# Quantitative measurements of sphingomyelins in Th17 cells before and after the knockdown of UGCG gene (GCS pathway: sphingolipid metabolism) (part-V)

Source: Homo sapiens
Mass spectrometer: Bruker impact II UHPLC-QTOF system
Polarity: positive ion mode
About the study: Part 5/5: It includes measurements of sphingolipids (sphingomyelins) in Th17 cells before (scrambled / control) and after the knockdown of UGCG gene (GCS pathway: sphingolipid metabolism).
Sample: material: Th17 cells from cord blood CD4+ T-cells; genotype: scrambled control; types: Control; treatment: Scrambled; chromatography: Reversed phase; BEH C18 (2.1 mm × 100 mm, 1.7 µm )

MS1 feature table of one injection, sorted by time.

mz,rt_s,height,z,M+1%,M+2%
708.487,686,7.8e2,-,-,-
1013.876,689,9.8e2,1,72,-
532.381,690,1.2e3,-,-,-
194.884,691,1.7e3,-,-,-
513.319,692,8.1e2,-,-,-
461.877,695,8.0e2,-,-,-
288.219,695,7.9e2,-,-,-
243.285,696,1.1e3,-,-,-
527.398,696,8.2e2,-,-,-
309.970,696,9.8e2,-,-,-
483.378,700,8.2e2,-,-,-
226.104,704,9.4e2,-,-,-
399.322,706,8.0e2,-,-,-
553.366,706,7.7e2,-,-,-
666.430,706,7.6e2,-,-,-
679.428,706,7.6e2,-,-,-
591.426,707,1.0e3,-,-,-
289.038,707,7.7e2,-,-,-
447.343,708,7.6e2,-,-,-
297.238,709,8.0e2,-,-,-
382.039,710,8.8e2,-,-,-
637.465,711,8.8e2,-,-,-
363.307,712,1.2e3,-,-,-
357.345,712,7.8e2,-,-,-
397.307,715,7.5e2,-,-,-
289.254,717,8.6e2,-,-,-
521.326,717,9.2e2,-,-,-
257.301,718,2.6e3,-,-,-
547.400,718,7.9e2,-,-,-
266.282,719,7.9e2,-,-,-
393.293,719,7.7e2,-,-,-
308.050,719,8.5e2,-,-,-
446.375,719,8.4e2,-,-,-
371.256,721,8.9e2,-,-,-
451.218,721,7.9e2,-,-,-
245.900,722,7.9e2,-,-,-
923.738,722,7.6e2,-,-,-
263.098,725,2.3e3,-,-,-
518.231,725,8.9e2,-,-,-
1041.907,728,1.2e3,-,-,-
1042.912,730,1.0e3,-,-,-
565.351,730,1.0e3,-,-,-
634.448,731,2.2e3,-,-,-
790.585,731,8.9e2,-,-,-
465.833,731,7.7e2,-,-,-
256.939,733,7.6e2,-,-,-
527.431,734,1.3e3,-,-,-
611.191,734,9.2e2,-,-,-
703.536,734,8.4e2,-,-,-
280.160,734,7.9e2,-,-,-
228.266,735,9.2e2,-,-,-
371.238,735,8.3e2,-,-,-
748.580,735,8.0e2,-,-,-
289.037,738,8.2e2,-,-,-
306.036,740,1.3e3,-,-,-
337.041,743,7.9e2,-,-,-
892.534,744,7.9e2,-,-,-
329.859,744,8.1e2,-,-,-
371.256,745,9.6e2,-,-,-
214.250,746,1.0e3,-,-,-
382.343,749,9.3e2,-,-,-
549.413,750,9.4e2,-,-,-
245.900,750,7.8e2,-,-,-
267.966,751,9.2e2,-,-,-
508.296,754,1.3e3,-,-,-
266.282,754,7.5e2,-,-,-
623.452,759,8.2e2,-,-,-
233.888,760,9.9e2,-,-,-
431.238,762,8.0e2,-,-,-
543.338,763,9.1e2,2,82,-
549.414,764,7.6e2,-,-,-
308.050,764,8.5e2,-,-,-
736.572,765,8.7e2,-,-,-
616.458,765,7.5e2,-,-,-
564.356,766,8.2e2,-,-,-
694.462,766,7.6e2,-,-,-
424.360,767,2.2e3,-,-,-
242.879,769,1.7e3,-,-,-
419.313,772,7.8e2,-,-,-
281.903,773,8.2e2,-,-,-
405.348,774,7.9e2,-,-,-
451.220,775,8.9e2,-,-,-
383.108,776,8.0e2,-,-,-
289.037,776,7.9e2,-,-,-
571.426,778,7.7e2,-,-,-
256.939,779,8.1e2,-,-,-
760.459,779,8.0e2,-,-,-
736.571,779,7.6e2,-,-,-
328.203,780,7.7e2,-,-,-
229.892,781,3.5e3,-,-,-
323.986,784,7.5e2,-,-,-
393.293,786,8.2e2,-,-,-
397.308,788,9.8e2,-,-,-
447.395,788,1.5e3,-,-,-
422.212,791,1.6e3,-,-,-
357.298,793,8.0e2,-,-,-
475.317,794,9.2e2,-,-,-
371.256,795,9.8e2,-,-,-
454.243,796,1.1e3,-,-,-
659.509,796,7.5e2,-,-,-
291.016,797,1.5e3,-,-,-
371.314,798,7.8e2,-,-,-
609.378,801,8.6e2,-,-,-
413.304,801,8.2e2,-,-,-
446.375,802,8.0e2,-,-,-
262.104,803,7.8e2,-,-,-
703.506,806,8.1e2,-,-,-
393.293,807,7.8e2,-,-,-
371.237,810,8.7e2,-,-,-
384.330,811,7.6e2,-,-,-
221.860,812,8.0e2,-,-,-
584.470,817,1.8e3,-,-,-
488.355,817,9.2e2,-,-,-
320.823,818,9.9e2,-,-,-
289.254,820,7.5e2,-,-,-
220.892,821,2.5e3,-,-,-
308.952,821,7.7e2,-,-,-
454.244,825,9.0e2,-,-,-
380.874,825,7.6e2,-,-,-
852.796,826,8.3e2,-,-,-
289.255,826,7.9e2,-,-,-
615.452,827,1.0e3,-,-,-
736.571,829,7.7e2,-,-,-
356.295,830,1.8e3,-,-,-
268.921,830,8.3e2,-,-,-
458.316,831,7.5e2,-,-,-
402.354,831,7.7e2,-,-,-
388.252,832,1.3e3,-,-,-
451.220,833,8.9e2,-,-,-
326.206,833,7.5e2,-,-,-
246.874,834,8.0e2,-,-,-
694.462,834,7.6e2,-,-,-
289.037,835,8.5e2,-,-,-
646.407,837,7.5e2,-,-,-
546.396,839,1.8e3,-,-,-
266.282,840,8.1e2,-,-,-
344.332,840,1.3e3,-,-,-
720.586,842,8.3e2,-,-,-
601.468,843,8.8e2,-,-,-
789.618,844,7.5e2,-,-,-
352.244,846,8.5e2,-,-,-
434.383,846,9.0e2,-,-,-
371.256,847,9.2e2,-,-,-
593.440,847,8.1e2,-,-,-
337.041,847,7.9e2,-,-,-
433.380,847,1.9e3,-,-,-
328.382,848,7.7e2,-,-,-
228.054,851,1.0e3,-,-,-
565.852,851,7.8e2,-,-,-
408.366,851,9.8e2,-,-,-
681.490,853,8.1e2,-,-,-
413.305,853,7.7e2,-,-,-
569.496,855,8.0e2,-,-,-
451.220,855,9.1e2,-,-,-
829.419,856,7.6e2,-,-,-
878.132,856,7.5e2,-,-,-
332.102,857,7.7e2,-,-,-
283.173,858,8.5e2,-,-,-
616.458,858,8.0e2,-,-,-
491.307,858,7.8e2,-,-,-
451.219,859,8.3e2,-,-,-
288.217,861,9.0e2,-,-,-
333.280,862,7.9e2,-,-,-
736.571,862,7.6e2,-,-,-
846.698,862,1.0e3,-,-,-
466.250,863,7.5e2,-,-,-
289.037,863,7.9e2,-,-,-
499.313,864,8.2e2,-,-,-
239.147,865,1.2e3,-,-,-
224.889,866,1.6e3,-,-,-
623.451,867,7.7e2,-,-,-
399.249,868,8.5e2,-,-,-
266.959,868,7.6e2,-,-,-
325.319,876,8.4e2,-,-,-
280.161,877,8.0e2,-,-,-
258.277,879,1.0e3,-,-,-
451.220,880,7.6e2,-,-,-
216.017,881,8.1e2,-,-,-
453.193,882,8.5e2,-,-,-
330.104,885,1.5e3,-,-,-
616.458,885,7.6e2,-,-,-
276.194,887,8.2e2,-,-,-
587.364,887,7.9e2,2,75,-
280.160,887,7.8e2,-,-,-
736.572,888,7.9e2,-,-,-
445.118,890,9.0e2,-,-,-
397.308,892,8.6e2,-,-,-
320.823,892,8.4e2,-,-,-
222.890,893,3.7e3,-,-,-
596.220,893,8.0e2,-,-,-
491.307,895,8.2e2,-,-,-
451.219,896,1.0e3,-,-,-
288.217,896,7.6e2,-,-,-
289.255,897,8.0e2,-,-,-
326.207,897,7.8e2,-,-,-
291.055,900,7.9e2,-,-,-
549.414,902,8.3e2,-,-,-
230.210,904,2.5e3,-,-,-
444.330,905,8.0e2,-,-,-
283.174,906,8.1e2,-,-,-
349.275,907,1.5e3,-,-,-
418.046,908,9.3e2,-,-,-
310.911,908,2.1e3,-,-,-
258.898,908,1.2e3,-,-,-
460.901,908,8.8e2,-,-,-
345.895,908,8.7e2,-,-,-
216.920,908,7.9e2,-,-,-
240.965,909,4.8e3,-,-,-
294.937,909,4.5e3,-,-,-
430.911,909,4.1e3,-,-,-
378.898,909,2.5e3,-,-,-
463.835,909,2.4e3,-,-,-
295.955,909,2.1e3,-,-,-
446.886,909,2.1e3,-,-,-
267.966,909,2.0e3,-,-,-
269.964,909,2.0e3,-,-,-
376.940,909,1.9e3,-,-,-
309.970,909,1.9e3,-,-,-
529.864,909,1.7e3,-,-,-
256.939,909,1.7e3,-,-,-
463.875,909,1.6e3,-,-,-
360.360,909,1.6e3,-,-,-
873.726,909,1.6e3,1,65,-
444.927,909,1.6e3,-,-,-
583.836,909,1.5e3,-,-,-
498.899,909,1.4e3,-,-,-
281.903,909,1.3e3,-,-,-
477.851,909,1.2e3,-,-,-
323.986,909,1.1e3,-,-,-
703.410,909,9.2e2,-,-,-
310.006,909,8.2e2,-,-,-
316.883,909,8.2e2,-,-,-
514.873,909,8.1e2,-,-,-
736.571,909,8.1e2,-,-,-
564.355,909,7.7e2,-,-,-
243.900,909,5.4e3,1,18,60
257.915,909,5.1e3,-,-,-
532.798,909,4.8e3,-,-,-
325.903,909,4.7e3,1,18,49
327.861,909,4.1e3,1,15,46
534.797,909,3.9e3,-,-,-
396.825,909,3.6e3,-,-,-
398.823,909,3.1e3,-,-,-
461.877,909,3.1e3,-,-,-
259.914,909,3.0e3,-,-,-
393.890,909,2.7e3,-,-,-
395.848,909,2.7e3,-,-,-
515.849,909,2.6e3,-,-,-
550.772,909,2.1e3,-,-,-
548.812,909,2.0e3,-,-,-
339.918,909,2.0e3,-,-,-
465.834,909,1.9e3,-,-,-
397.847,909,1.9e3,-,-,-
475.894,909,1.9e3,-,-,-
271.932,909,1.7e3,-,-,-
395.888,909,1.6e3,-,-,-
597.140,909,1.6e3,-,-,-
517.847,909,1.5e3,-,-,-
279.875,909,1.3e3,-,-,-
341.877,909,1.3e3,-,-,-
651.824,909,1.3e3,-,-,-
308.953,909,1.3e3,-,-,-
531.822,909,1.2e3,-,-,-
263.872,909,1.2e3,-,-,-
901.756,909,1.1e3,-,-,-
761.583,909,1.1e3,-,-,-
409.865,909,1.1e3,-,-,-
341.916,909,1.1e3,-,-,-
412.226,909,9.4e2,-,-,-
331.907,909,9.0e2,-,-,-
365.103,909,8.8e2,-,-,-
483.380,909,8.7e2,-,-,-
258.916,909,8.5e2,-,-,-
666.430,909,7.9e2,-,-,-
382.272,910,2.8e3,-,-,-
244.200,910,1.8e3,-,-,-
226.190,910,1.7e3,-,-,-
224.174,910,1.1e3,-,-,-
725.554,910,9.8e2,-,-,-
241.201,910,9.8e2,-,-,-
371.256,910,9.1e2,-,-,-
686.436,910,8.7e2,-,-,-
279.253,910,7.8e2,-,-,-
765.444,910,7.6e2,-,-,-
397.309,910,2.3e3,-,-,-
457.308,910,1.6e3,-,-,-
666.503,910,1.5e3,1,45,-
441.334,910,1.4e3,-,-,-
429.279,910,1.4e3,-,-,-
663.542,910,1.2e3,-,-,-
462.234,910,1.2e3,-,-,-
756.547,910,1.2e3,-,-,-
491.215,910,1.0e3,-,-,-
563.440,910,7.8e2,-,-,-
604.295,910,7.7e2,-,-,-
790.555,911,3.5e3,1,53,17
382.685,911,1.0e3,2,52,-
764.359,911,9.8e2,-,-,-
814.556,911,9.1e2,1,77,-
551.501,911,1.5e3,1,43,-
258.108,911,1.5e3,-,-,-
762.524,911,1.3e3,1,58,-
675.280,911,1.3e3,1,40,-
519.227,911,1.1e3,-,-,-
694.534,911,9.2e2,-,-,-
675.328,911,8.6e2,-,-,-
788.541,911,8.3e2,-,-,-
549.241,911,8.0e2,-,-,-
224.125,912,8.0e2,-,-,-
652.400,912,7.8e2,-,-,-
674.381,913,1.1e3,-,-,-
268.102,914,1.0e3,-,-,-
235.117,914,9.1e2,-,-,-
212.895,915,1.1e3,-,-,-
233.913,916,4.8e3,1,8,91
237.909,916,1.5e3,-,-,-
222.891,916,1.0e3,-,-,-
226.986,916,9.7e2,-,-,-
214.915,917,9.6e2,-,-,-
242.879,918,2.4e3,-,-,-
231.856,918,8.7e2,-,-,-
288.057,918,1.2e3,1,23,-
246.875,919,1.1e3,-,-,-
343.838,919,9.8e2,-,-,-
219.863,919,8.0e2,-,-,-
232.903,919,1.1e3,-,-,-
208.917,919,7.6e2,-,-,-
233.888,920,2.8e3,-,-,-
261.101,920,1.5e3,1,21,43
289.021,920,1.5e3,-,-,-
291.053,920,1.2e3,-,-,-
221.860,920,1.0e3,-,-,-
269.034,920,9.4e2,-,-,-
320.894,920,7.9e2,-,-,-
288.025,920,8.6e2,-,-,-
228.908,921,4.0e3,-,-,-
266.924,921,1.1e3,-,-,-
256.904,921,5.2e3,-,-,-
230.906,921,3.4e3,-,-,-
243.884,921,1.9e3,-,-,-
245.905,921,7.6e2,-,-,-
243.907,922,7.6e2,-,-,-
268.918,923,1.2e3,-,-,-
283.048,923,1.2e3,-,-,-
322.892,923,7.6e2,-,-,-
287.022,924,3.2e3,-,-,-
289.038,924,1.1e3,-,-,-
275.005,924,9.7e2,-,-,-
273.007,925,1.7e3,-,-,-
341.773,926,9.7e2,-,-,-
279.875,928,2.0e3,-,-,-
306.039,930,7.5e2,-,-,-
277.877,930,1.9e3,-,-,-
339.774,930,8.6e2,-,-,-
258.898,935,9.1e2,-,-,-
352.046,936,7.6e2,-,-,-
306.039,938,8.0e2,-,-,-
268.921,940,1.2e3,-,-,-
354.958,940,7.7e2,-,-,-
252.949,944,1.2e3,-,-,-
284.897,946,3.2e3,1,9,-
268.920,959,9.0e2,-,-,-
347.157,973,8.3e2,-,-,-
258.108,974,8.5e2,-,-,-
224.126,975,7.5e2,-,-,-
239.147,1005,8.5e2,-,-,-
285.159,1024,7.5e2,-,-,-
